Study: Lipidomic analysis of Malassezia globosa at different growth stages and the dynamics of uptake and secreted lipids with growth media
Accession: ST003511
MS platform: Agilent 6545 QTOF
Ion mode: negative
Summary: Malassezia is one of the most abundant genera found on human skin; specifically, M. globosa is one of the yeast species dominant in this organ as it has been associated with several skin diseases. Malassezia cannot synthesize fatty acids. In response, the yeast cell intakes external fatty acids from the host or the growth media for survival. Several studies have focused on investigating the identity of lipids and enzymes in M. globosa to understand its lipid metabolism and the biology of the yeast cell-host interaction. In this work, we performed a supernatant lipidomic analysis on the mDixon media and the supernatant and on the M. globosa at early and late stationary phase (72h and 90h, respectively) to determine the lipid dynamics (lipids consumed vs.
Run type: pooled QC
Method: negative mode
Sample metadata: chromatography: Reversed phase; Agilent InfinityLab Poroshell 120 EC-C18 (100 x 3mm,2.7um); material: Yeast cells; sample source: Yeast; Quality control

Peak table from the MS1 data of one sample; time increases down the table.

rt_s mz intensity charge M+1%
675 132.923 1.4e3 - -
676 262.038 1.1e3 - -
677 593.125 1.4e3 - -
677 146.012 2.2e3 - -
677 471.382 1.1e3 - -
678 160.009 1.2e3 - -
679 206.015 1.2e3 - -
680 235.023 1.3e3 - -
680 177.017 1.0e3 - -
680 168.836 1.6e3 - -
682 627.502 1.5e3 - -
683 489.315 1.5e3 - -
683 147.009 2.2e3 - -
683 311.170 2.0e3 - -
684 247.024 1.8e3 - -
686 219.028 1.4e3 - -
686 245.031 1.0e3 - -
686 207.010 1.1e3 - -
687 132.013 2.0e3 - -
688 128.998 1.7e3 - -
689 248.025 1.8e3 - -
689 156.014 1.3e3 - -
690 107.026 1.5e3 - -
692 112.007 1.6e3 - -
692 173.011 1.1e3 - -
693 219.011 1.3e3 - -
693 159.021 1.2e3 - -
694 105.018 1.5e3 - -
695 246.066 1.1e3 - -
696 230.014 1.3e3 - -
696 219.048 1.2e3 - -
696 231.013 1.1e3 - -
697 673.543 2.3e3 - -
697 187.004 3.2e3 - -
697 139.007 1.1e3 - -
698 221.024 1.2e3 - -
698 177.001 1.1e3 - -
698 173.028 1.0e3 - -
698 148.008 1.1e3 - -
699 119.025 1.2e3 - -
699 116.928 1.1e3 - -
700 915.601 1.1e3 - -
701 489.315 2.0e3 1 28
701 546.352 1.2e3 - -
701 589.356 1.2e3 - -
702 168.836 1.7e3 - -
702 573.362 1.4e3 1 58
703 544.352 1.6e3 - -
705 103.002 1.8e3 - -
705 136.862 1.1e3 - -
706 558.333 1.5e3 - -
707 113.003 1.9e3 - -
707 218.929 1.6e3 - -
707 249.022 2.0e3 - -
707 220.028 1.1e3 - -
708 190.019 1.5e3 - -
709 125.899 1.4e3 - -
709 731.625 1.2e3 - -
709 161.005 1.1e3 - -
711 532.319 1.1e3 - -
712 231.010 1.1e3 - -
712 746.611 1.2e3 - -
712 934.209 2.5e3 1 55
712 218.015 1.1e3 - -
713 959.222 2.9e3 1 95
713 975.218 1.3e3 1 89
713 905.214 1.1e3 - -
713 861.223 2.5e3 1 65
713 962.221 1.2e3 1 60
714 930.212 3.4e3 - -
714 709.650 1.7e3 1 58
714 958.225 1.9e3 - -
714 974.220 1.1e3 - -
715 206.015 1.1e3 - -
716 887.220 1.2e3 - -
716 185.010 1.0e3 - -
717 207.010 1.3e3 - -
718 885.221 1.9e3 1 74
718 696.561 2.9e3 - -
718 107.025 1.1e3 - -
719 129.002 1.1e3 - -
719 697.563 1.5e3 1 32
720 186.007 1.9e3 - -
720 173.011 1.4e3 - -
720 105.017 1.5e3 - -
721 579.502 2.3e3 1 31
722 235.022 1.9e3 - -
722 172.830 1.7e3 - -
723 217.035 1.2e3 - -
724 128.998 1.2e3 - -
724 415.322 1.2e3 - -
725 231.013 1.1e3 - -
726 513.329 1.7e3 - -
726 417.323 1.5e3 - -
727 1064.234 2.3e3 1 78
727 149.009 2.1e3 - -
727 968.225 1.3e3 - -
727 1106.232 1.1e3 - -
727 297.047 1.5e3 - -
727 206.015 1.4e3 - -
727 993.226 1.4e3 1 95
727 991.230 1.1e3 - -
727 951.236 2.4e3 1 82
727 1033.223 1.5e3 1 84
727 976.235 1.2e3 - -
727 1061.236 1.2e3 - -
728 1063.234 2.6e3 - -
728 977.233 2.6e3 1 99
728 1046.240 2.4e3 - -
728 1062.236 1.7e3 - -
728 992.228 1.2e3 - -
728 1090.246 1.4e3 1 105
728 931.225 1.4e3 1 77
728 1012.232 1.1e3 1 91
728 1036.232 1.1e3 1 87
730 173.028 1.1e3 - -
731 163.003 1.2e3 - -
731 473.311 1.0e3 - -
732 461.311 1.4e3 - -
733 161.004 1.1e3 - -
735 116.025 1.1e3 - -
736 147.009 2.8e3 - -
736 957.968 1.1e3 - -
737 206.015 1.1e3 - -
740 219.028 1.4e3 - -
740 579.501 2.4e3 1 53
740 460.315 1.1e3 - -
741 190.019 1.8e3 - -
741 517.323 1.1e3 - -
741 532.320 1.0e3 - -
742 841.194 2.7e3 1 65
742 429.303 1.0e3 - -
743 840.196 1.4e3 - -
743 843.193 1.3e3 1 53
743 109.041 1.1e3 - -
745 156.016 1.2e3 - -
745 104.997 2.1e3 - -
746 983.992 1.0e3 - -
747 105.017 1.5e3 - -
749 219.048 1.5e3 - -
749 132.923 1.7e3 - -
751 339.328 1.1e3 - -
751 118.997 1.3e3 - -
751 160.009 1.1e3 - -
752 147.009 2.6e3 - -
755 247.062 1.1e3 - -
757 146.012 1.5e3 - -
758 247.025 1.5e3 - -
760 174.025 1.6e3 - -
760 218.032 1.5e3 - -
761 159.022 1.1e3 - -
763 220.028 1.1e3 - -
763 231.012 1.2e3 - -
764 112.007 1.7e3 - -
765 697.505 1.6e3 1 44
765 673.525 1.2e3 1 48
765 176.020 1.2e3 - -
766 156.014 1.4e3 - -
766 558.332 1.1e3 - -
766 701.538 2.4e3 1 66
768 128.002 1.4e3 - -
771 156.015 1.7e3 - -
772 149.004 1.4e3 - -
772 161.004 1.1e3 - -
772 146.012 1.6e3 - -
773 116.929 1.3e3 - -
774 234.026 1.3e3 - -
775 723.520 1.2e3 - -
776 699.540 1.1e3 1 37
776 172.831 1.2e3 - -
778 104.997 1.6e3 - -
779 103.002 2.1e3 - -
780 129.021 2.2e3 - -
780 415.326 1.1e3 - -
782 231.013 1.4e3 - -
782 529.323 1.1e3 - -
783 629.517 2.4e3 1 50
783 202.999 1.1e3 - -
784 311.170 1.8e3 - -
784 206.014 1.1e3 - -
784 173.010 1.2e3 - -
785 247.063 1.1e3 - -
787 148.008 1.2e3 - -
787 245.028 1.1e3 - -
788 104.997 1.7e3 - -
789 193.011 1.2e3 - -
790 1025.163 2.3e3 1 81
790 805.106 1.4e3 - -
790 128.998 1.3e3 - -
790 139.007 1.1e3 - -
791 875.147 1.3e3 1 73
791 220.028 1.2e3 - -
791 803.108 2.0e3 - -
791 804.109 1.7e3 - -
793 218.031 1.5e3 - -
794 133.009 2.1e3 - -
794 1036.238 1.5e3 1 64
794 123.901 1.3e3 - -
794 1050.237 1.1e3 - -
794 1033.240 2.9e3 - -
